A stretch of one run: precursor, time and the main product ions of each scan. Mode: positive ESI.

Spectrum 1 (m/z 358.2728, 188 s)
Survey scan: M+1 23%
major [> 25 %]:
85.030,256.974,358.277,98.977
minor [≤ 25 %]:
81.071,95.086,60.081,67.056,119.091,137.139,144.105,155.141,179.153,214.957,240.998,274.979,341.127,46.064,55.055,103.016,109.047,123.079

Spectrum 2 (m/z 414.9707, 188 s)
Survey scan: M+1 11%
major [> 25 %]:
256.976,312.931
minor [≤ 25 %]:
98.976,136.066,268.111,197.186,199.158,204.047,212.926,214.953,217.151,229.748,232.749,259.295,266.936,288.805,289.130,292.250,336.169,358.285,389.349,398.167

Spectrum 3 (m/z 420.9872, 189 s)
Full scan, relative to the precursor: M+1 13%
major [> 25 %]:
256.971,104.994,338.992,180.987,376.275
minor [≤ 25 %]:
59.059,91.991,170.129,204.117,204.937,239.149,256.769,275.145,278.967,283.923,295.162,305.228,349.016,357.442,363.199,394.220,276.753

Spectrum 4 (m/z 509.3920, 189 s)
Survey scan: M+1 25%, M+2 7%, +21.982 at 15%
major [> 25 %]:
184.080,376.269
minor [≤ 25 %]:
124.946,144.855,192.102,258.056,266.725,269.108,291.760,300.215,305.962,339.002,366.124,424.833,433.459,469.273,504.829,323.788,381.003,381.365,382.420,382.904

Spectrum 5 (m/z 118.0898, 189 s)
major [> 25 %]:
58.067,59.075,76.931
minor [≤ 25 %]:
46.056,46.997,55.054,56.051,92.042,40.913,45.046,48.902,49.991,50.916,54.030,54.942,59.982,60.088,60.937,62.009,63.983,67.043,67.914

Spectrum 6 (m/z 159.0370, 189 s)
major [> 25 %]:
98.977,76.927,54.988
minor [≤ 25 %]:
71.950,130.073,56.966,58.065,58.955,68.047,68.894,71.052,72.064,95.060,97.011,102.915,115.055,124.090,129.070,131.050,42.030,107.088,111.008

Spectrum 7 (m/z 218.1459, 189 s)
major [> 25 %]:
145.080
minor [≤ 25 %]:
147.057,157.083,130.067,84.087,118.069,128.052

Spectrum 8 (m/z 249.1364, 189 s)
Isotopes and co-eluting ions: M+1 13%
major [> 25 %]:
72.080,98.979,61.011,56.050,104.054
minor [≤ 25 %]:
86.019,188.118,44.049,55.057,59.049,102.046,104.903,110.101,113.047,116.992,118.070,122.944,130.889,133.039,150.065,166.875,172.897

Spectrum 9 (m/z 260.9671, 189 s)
major [> 25 %]:
98.977,158.036
minor [≤ 25 %]:
49.938,56.051,99.982,102.971,112.023,137.975,163.077,184.101,200.927,201.055,210.907,219.117,234.142,156.075,157.046,158.856,159.058,159.889,160.895,162.070

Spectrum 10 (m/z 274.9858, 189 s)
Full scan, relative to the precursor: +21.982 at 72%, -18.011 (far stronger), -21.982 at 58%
major [> 25 %]:
98.979,132.889,174.084,192.911
minor [≤ 25 %]:
44.007,60.062,70.915,106.090,116.899,142.057,155.032,171.045,214.962,215.128,216.105,230.072,256.100,256.976,46.932,48.991,50.016,51.021

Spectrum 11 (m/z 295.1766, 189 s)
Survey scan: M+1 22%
major [> 25 %]:
86.097,136.080
minor [≤ 25 %]:
91.057,98.977,165.057,108.068,119.047,147.081,182.091,208.995,261.040,179.959,181.139,181.803,187.227,187.948,189.880,193.048,194.844,195.141,198.879,199.045

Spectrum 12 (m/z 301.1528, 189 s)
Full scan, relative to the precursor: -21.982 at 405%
major [> 25 %]:
98.976,58.066,71.958,130.936,134.062,218.953,256.974,274.984
minor [≤ 25 %]:
55.061,98.864,136.062,166.079,174.945,190.039,190.857,198.952,230.170,255.172,258.958,284.096,286.282,298.353

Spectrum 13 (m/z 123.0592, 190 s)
major [> 25 %]:
80.051,42.038,78.038
minor [≤ 25 %]:
123.059,41.029,53.040

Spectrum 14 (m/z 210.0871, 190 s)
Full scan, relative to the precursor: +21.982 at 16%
major [> 25 %]:
88.079,70.065,123.012,210.084,106.090,57.034,59.051,41.040,74.931,118.093
minor [≤ 25 %]:
45.036,78.037,80.054,100.076,115.959,152.074,46.065,56.056,73.032,74.063,84.030,87.047

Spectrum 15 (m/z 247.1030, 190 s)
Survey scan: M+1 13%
major [> 25 %]:
136.062
minor [≤ 25 %]:
112.050,51.032,56.050,98.983,102.994,116.961,119.039,144.080,146.063,147.067,148.068,182.992,187.058,188.076,190.070,201.145,230.075,247.099,162.980,163.941,166.155

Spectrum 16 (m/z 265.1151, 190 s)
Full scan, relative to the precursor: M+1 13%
major [> 25 %]:
136.067
minor [≤ 25 %]:
82.030,178.078,112.042,148.064

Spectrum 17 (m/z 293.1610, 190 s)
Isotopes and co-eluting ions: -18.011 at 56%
major [> 25 %]:
136.063,84.083
minor [≤ 25 %]:
112.042,177.082,217.095

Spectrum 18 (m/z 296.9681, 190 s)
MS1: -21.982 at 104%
major [> 25 %]:
214.962,196.945,219.157
minor [≤ 25 %]:
58.010,59.051,67.033,98.980,109.856,113.062,121.958,122.074,124.987,140.049,142.960,151.973,154.931,156.956,172.953,179.959,186.829,190.120,197.070

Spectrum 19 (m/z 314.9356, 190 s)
major [> 25 %]:
98.977,256.972,232.938
minor [≤ 25 %]:
46.979,51.068,59.053,93.119,130.070,132.083,138.095,156.844,189.919,190.918,196.132,206.070,213.070,214.968,217.110,224.079,230.209,245.038,251.272

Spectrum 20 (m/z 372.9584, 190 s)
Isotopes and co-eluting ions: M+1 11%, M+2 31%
major [> 25 %]:
136.065,71.090,71.918,80.950,123.056,137.068,214.962,232.933,256.981,330.947
minor [≤ 25 %]:
74.008,98.973,130.067,163.075,190.937,210.969,227.269,270.907,271.942,277.881,312.062,312.944

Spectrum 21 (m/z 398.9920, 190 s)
major [> 25 %]:
256.981,180.982,240.146
minor [≤ 25 %]:
57.071,191.958,209.933,217.058,240.990,257.973,274.977,296.240,315.934,321.151,340.930,353.896,381.440,396.926,269.138,270.919,271.951,273.795,275.140

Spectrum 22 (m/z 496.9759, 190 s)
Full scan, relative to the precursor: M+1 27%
major [> 25 %]:
256.972,338.982,414.976,59.063,180.984
minor [≤ 25 %]:
66.037,70.061,98.016,129.059,136.062,137.985,162.081,184.083,212.025,226.010,268.979,274.989,321.895,334.996,341.862,343.345,356.287

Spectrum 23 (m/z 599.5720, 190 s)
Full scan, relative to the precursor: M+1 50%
major [> 25 %]:
599.573
minor [≤ 25 %]:
69.944,113.073,263.763,313.304,334.710,385.102,414.973,519.241,555.930,370.156,377.140,377.735,380.877,383.242,383.801,417.743,422.320,424.124,425.158,426.797,430.871

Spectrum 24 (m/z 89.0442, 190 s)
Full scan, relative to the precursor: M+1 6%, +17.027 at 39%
major [> 25 %]:
61.011,41.038,72.050
minor [≤ 25 %]:
44.981,57.063,58.036,41.941,45.987,48.015,53.029,60.043,68.953,76.996,83.882,85.058,85.968,86.947

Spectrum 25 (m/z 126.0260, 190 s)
major [> 25 %]:
54.986,56.967,71.955,81.049,96.049,113.004,54.039,67.012,68.026,82.053,84.996,109.068,41.919,42.988,43.991,50.982,53.042,57.925,58.904,60.066,64.058,69.001

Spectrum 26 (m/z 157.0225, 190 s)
major [> 25 %]:
98.979,74.932,54.986,71.954
minor [≤ 25 %]:
112.056

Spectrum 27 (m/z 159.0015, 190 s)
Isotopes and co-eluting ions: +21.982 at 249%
major [> 25 %]:
98.979
minor [≤ 25 %]:
54.988,71.953,76.930,132.085,41.041,56.965,80.869,95.059,96.052,97.020,104.057

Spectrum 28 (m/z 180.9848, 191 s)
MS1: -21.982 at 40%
major [> 25 %]:
98.979
minor [≤ 25 %]:
54.986

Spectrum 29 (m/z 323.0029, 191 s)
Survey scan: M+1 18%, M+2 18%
major [> 25 %]:
241.003,98.977
minor [≤ 25 %]:
144.081,259.003,256.969,73.079,99.085,105.001,123.126,126.104,189.101,196.949,222.010,230.130,240.242,260.169,288.178

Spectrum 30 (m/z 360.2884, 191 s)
major [> 25 %]:
72.083,256.974,98.979,214.958,85.027,258.971,283.201
minor [≤ 25 %]:
60.078,74.953,97.065,113.925,115.844,123.090,145.046,149.099,152.043,154.933,172.947,196.890,208.204,215.079,216.969

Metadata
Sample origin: Homo sapiens
Acquired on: ABI Sciex 6600 TripleTOF
Sample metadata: strain: MCF-7; genotype: YEATS4 knockdown; material: breast cancer cells; sample source: MCF-7 cell
Project: Untargeted metabolomic profile in control and YEATS4 knockdown MCF-7 cells
